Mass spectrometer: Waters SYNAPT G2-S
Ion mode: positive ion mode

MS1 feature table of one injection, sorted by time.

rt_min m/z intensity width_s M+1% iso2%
22.07 119.0871 3.8e2 28 - -
22.07 223.0633 2.8e2 41 - -
22.07 351.1418 2.8e2 40 - -
22.07 838.7828 2.7e2 48 - -
22.13 711.2062 7.1e2 25 - -
22.13 266.9997 5.9e2 122 - -
22.13 268.2995 5.7e2 130 - -
22.13 241.2354 5.2e2 89 - -
22.13 259.2822 4.9e2 85 - -
22.13 723.5229 3.2e2 32 - -
22.13 479.2758 3.1e2 52 - -
22.13 320.7168 2.7e2 28 - -
22.21 845.6973 4.8e2 65 - -
22.21 672.5259 3.5e2 105 - -
22.21 135.1193 3.1e2 28 - -
22.26 849.7714 9.7e2 57 - -
22.26 309.2193 6.3e2 178 - -
22.26 709.1315 6.1e2 37 - -
22.26 577.3675 6.0e2 85 - -
22.26 357.2390 3.7e2 32 - -
22.26 119.0894 3.3e2 40 - -
22.26 805.2500 3.3e2 28 - -
22.26 431.0832 3.2e2 85 - -
22.26 389.2479 3.1e2 32 - -
22.26 401.2585 3.1e2 40 - -
22.26 385.2918 2.6e2 73 - -
22.26 795.7256 2.5e2 32 - -
22.34 413.2660 7.1e2 53 - -
22.34 783.1407 5.7e2 73 - -
22.34 299.1612 4.9e2 70 - -
22.34 673.3355 4.8e2 24 - -
22.34 362.3688 4.7e2 97 - -
22.34 313.3205 4.5e2 190 - -
22.34 284.0240 4.4e2 113 - -
22.34 454.2124 4.4e2 65 - -
22.34 821.7324 4.4e2 48 - -
22.34 430.2418 4.2e2 78 - -
22.34 843.6825 3.6e2 32 - -
22.34 261.1932 2.9e2 28 - -
22.40 489.3148 5.6e2 93 - -
22.40 274.1698 4.0e2 61 - -
22.40 374.3382 4.0e2 20 - -
22.40 388.2532 3.4e2 77 - -
22.40 137.0962 3.1e2 37 - -
22.40 187.1264 3.1e2 45 - -
22.40 164.1080 2.9e2 45 - -
22.40 615.1780 2.6e2 32 - -
22.40 359.2396 2.5e2 33 - -
22.46 371.1009 5.3e2 157 - -
22.46 329.1934 3.7e2 57 - -
22.46 101.0090 3.2e2 57 - -
22.46 614.4857 3.1e2 37 - -
22.46 680.4772 3.0e2 48 - -
22.46 170.1648 2.9e2 65 - -
22.46 424.3636 2.9e2 33 - -
22.46 277.1914 2.7e2 48 - -
22.46 809.7330 2.5e2 44 - -
22.54 271.1529 5.3e2 122 - -
22.54 784.1443 4.3e2 65 - -
22.54 709.4457 3.6e2 110 - -
22.54 575.4978 3.4e2 40 - -
22.54 836.7642 3.3e2 72 - -
22.54 540.4451 3.3e2 137 - -
22.54 473.3205 3.3e2 32 - -
22.54 838.2229 3.2e2 50 - -
22.54 103.9560 3.1e2 73 - -
22.54 831.6751 2.5e2 37 - -
22.54 814.6427 2.4e2 32 - -
22.60 664.4685 3.6e2 24 - -
22.68 331.1510 5.6e2 207 - -
22.68 376.3584 3.7e2 57 - -
22.68 265.0202 3.4e2 24 - -
22.68 811.7516 2.5e2 24 - -
22.68 311.1160 2.4e2 97 - -
22.74 804.2363 8.7e2 52 - -
22.74 286.3096 7.6e2 80 - -
22.74 210.1579 6.8e2 92 - -
22.74 693.1826 6.2e2 25 - -
22.74 326.9680 5.8e2 65 - -
22.74 533.3436 5.5e2 258 - -
22.74 468.3886 5.4e2 93 - -
22.74 349.1830 5.1e2 195 - -
22.74 270.3154 3.3e2 82 - -
22.74 309.1885 2.7e2 20 - -
22.74 517.3479 2.6e2 52 - -
22.74 815.6502 2.2e2 33 - -
22.82 786.5874 3.5e2 48 - -
22.82 611.3553 3.4e2 35 - -
22.82 685.4371 3.3e2 25 - -
22.82 761.3952 2.9e2 48 - -
22.87 849.7636 7.1e2 68 - -
22.87 837.2476 6.0e2 32 - -
22.87 810.7509 5.9e2 80 - -
22.87 600.4653 4.4e2 92 - -
22.87 605.4068 3.3e2 20 - -
22.87 523.3002 3.1e2 28 - -
22.87 564.3559 3.0e2 20 - -
22.93 838.2367 5.3e2 77 - -
22.93 228.1006 4.4e2 57 - -
22.93 101.0599 3.5e2 65 - -
22.93 207.1492 2.7e2 37 - -
22.93 483.1798 2.5e2 48 - -
23.01 673.3413 5.4e2 65 - -
23.01 709.1243 4.7e2 113 - -
23.01 234.1852 4.4e2 130 - -
23.01 149.0455 2.8e2 48 - -
23.01 705.4933 2.2e2 33 - -
23.01 439.1718 2.2e2 25 - -
23.07 822.7511 5.0e2 90 - -
23.07 694.1822 4.2e2 57 - -
23.07 226.1434 4.1e2 37 - -
23.07 849.4403 3.7e2 77 - -
23.07 144.9274 3.5e2 53 - -
23.15 837.2211 7.1e2 28 - -
23.15 764.2090 5.2e2 32 - -
23.15 538.1555 4.6e2 25 - -
23.15 173.0791 4.2e2 102 - -
23.15 768.7024 3.9e2 57 - -
23.15 787.6028 3.8e2 207 - -
23.15 238.1800 3.6e2 61 - -
23.15 218.1054 3.4e2 48 - -
23.15 519.1376 3.2e2 33 - -
23.21 170.1290 3.3e2 70 - -
23.21 837.7673 3.1e2 41 - -
23.21 696.4308 3.0e2 33 - -
23.21 349.3294 2.8e2 20 - -
23.29 664.4578 1.1e3 28 - -
23.29 487.5079 6.6e2 48 - -
23.29 476.3059 4.9e2 57 - -
23.29 607.3878 4.2e2 77 - -
23.29 753.4716 4.0e2 57 - -
23.29 570.5952 3.8e2 41 - -
23.29 164.1049 3.5e2 15 - -
23.29 503.3326 3.4e2 93 - -
23.29 728.2315 3.3e2 45 - -
23.29 401.2103 2.8e2 40 - -
23.35 381.1095 6.6e2 163 - -
23.35 702.4134 4.8e2 45 - -
23.35 198.9906 4.5e2 61 - -
23.35 796.7336 4.5e2 80 69 -
23.35 209.0112 4.3e2 65 - -
23.35 585.2793 4.1e2 73 - -
23.35 395.1616 4.0e2 28 - -
23.35 400.9836 3.7e2 187 - -
23.35 153.0919 3.6e2 40 - -
23.35 236.1644 3.3e2 45 - -
23.35 166.1088 3.1e2 77 - -
23.35 761.3841 3.1e2 24 - -
23.35 240.9865 2.9e2 44 - -
23.35 235.0763 2.8e2 44 - -
23.40 673.3328 5.7e2 45 - -
23.40 297.0462 5.6e2 109 - -
23.40 552.6326 4.2e2 57 - -
23.40 608.3836 4.0e2 57 - -
23.40 454.2113 3.9e2 60 - -
23.40 211.1822 3.7e2 70 - -
23.40 291.9936 3.5e2 72 - -
23.40 135.0811 2.9e2 73 - -
23.40 123.0802 2.6e2 37 - -
23.48 307.2026 3.8e2 57 - -
23.48 234.0814 3.3e2 32 - -
23.48 811.7556 3.0e2 20 - -
23.54 503.1019 7.6e2 57 - -
23.54 823.7531 4.2e2 198 - -
23.54 212.1640 3.7e2 178 - -
23.54 101.0088 3.0e2 37 - -
23.54 485.3001 2.8e2 17 - -
23.54 614.4800 2.6e2 32 - -
23.54 836.7544 2.4e2 40 - -
23.62 348.3269 8.5e2 70 - -
23.62 323.1959 6.7e2 145 - -
23.62 533.3419 5.8e2 82 - -
23.62 731.1295 5.5e2 80 - -
23.62 365.1357 4.7e2 17 - -
23.62 409.2705 4.5e2 65 - -
23.62 298.3468 4.3e2 44 - -
23.62 119.0864 4.3e2 25 - -
23.62 376.3551 3.2e2 57 - -
23.62 359.2382 2.9e2 65 - -
23.62 261.1090 2.9e2 28 - -
23.62 784.1529 2.8e2 28 - -
23.62 567.3273 2.6e2 32 - -
23.68 805.2402 4.9e2 166 - -
23.68 319.2817 4.5e2 60 - -
23.68 808.7304 4.0e2 37 - -
23.68 235.1808 3.3e2 40 - -
23.68 740.4513 2.7e2 32 - -
23.68 318.2791 2.6e2 24 - -
23.76 401.2631 5.2e2 57 - -
23.76 374.3387 4.3e2 60 - -
23.76 451.3643 3.7e2 52 - -
23.76 607.3857 3.5e2 57 - -
23.76 250.1920 2.7e2 40 - -
23.82 191.0555 5.4e2 150 - -
23.82 821.7322 4.1e2 40 - -
23.82 556.4343 4.0e2 37 - -
23.82 605.3989 3.3e2 82 - -
23.82 137.0958 3.0e2 28 - -
23.82 351.1402 2.9e2 73 - -
23.82 822.7616 2.7e2 40 - -
23.82 187.1266 2.1e2 28 - -
23.88 693.1804 5.5e2 40 - -
23.88 405.2243 4.9e2 109 - -
23.88 184.1804 4.8e2 57 - -
23.88 415.2497 3.2e2 53 - -
23.88 680.4775 3.2e2 44 - -
23.88 335.1100 3.0e2 44 - -
23.88 362.3648 3.0e2 28 - -
23.96 369.3860 6.4e2 32 - -
23.96 170.1172 3.7e2 65 - -
23.96 236.2010 3.3e2 57 - -
23.96 237.1596 3.3e2 73 - -
23.96 402.4081 3.0e2 53 - -
23.96 234.0840 3.0e2 35 - -
23.96 789.6185 2.9e2 28 - -
24.02 763.2169 1.1e3 98 - -
24.02 523.3015 4.9e2 70 - -
24.02 836.7704 4.5e2 32 - -
24.02 144.9282 4.0e2 70 - -
24.02 564.3552 3.4e2 80 - -
24.02 237.0795 3.3e2 37 - -
24.02 479.2822 2.9e2 21 - -
24.02 635.4099 2.7e2 32 - -
24.09 315.1768 4.2e2 207 - -
24.09 708.1400 4.0e2 40 - -
24.09 250.1886 3.2e2 37 - -
24.15 223.1819 4.5e2 33 - -
24.15 241.2363 3.7e2 32 - -
24.15 787.6146 3.1e2 21 - -
24.15 749.5168 3.0e2 33 - -
24.23 519.1340 3.9e2 40 - -
24.23 601.5167 3.7e2 77 - -
24.23 270.3154 3.6e2 40 - -
24.23 253.1424 3.2e2 37 - -
24.23 267.9971 3.0e2 28 - -
24.23 210.1758 2.8e2 28 - -
24.29 289.1372 6.9e2 28 - -
24.29 388.3946 6.2e2 24 - -
24.29 728.2210 5.4e2 68 - -
24.29 309.2227 4.2e2 65 - -
24.29 608.3885 3.9e2 48 - -
24.29 547.3570 3.3e2 85 - -
24.29 165.1372 3.1e2 37 - -
24.29 235.0781 3.0e2 45 - -
24.35 723.5176 5.3e2 45 - -
24.35 400.9846 4.7e2 37 - -
24.35 268.3010 4.6e2 40 - -
24.43 552.6292 2.0e2 41 - -
24.49 102.0919 3.7e2 57 - -
24.57 380.2926 5.6e2 105 - -
24.63 503.3323 4.6e2 45 - -
24.63 694.1843 3.9e2 37 - -
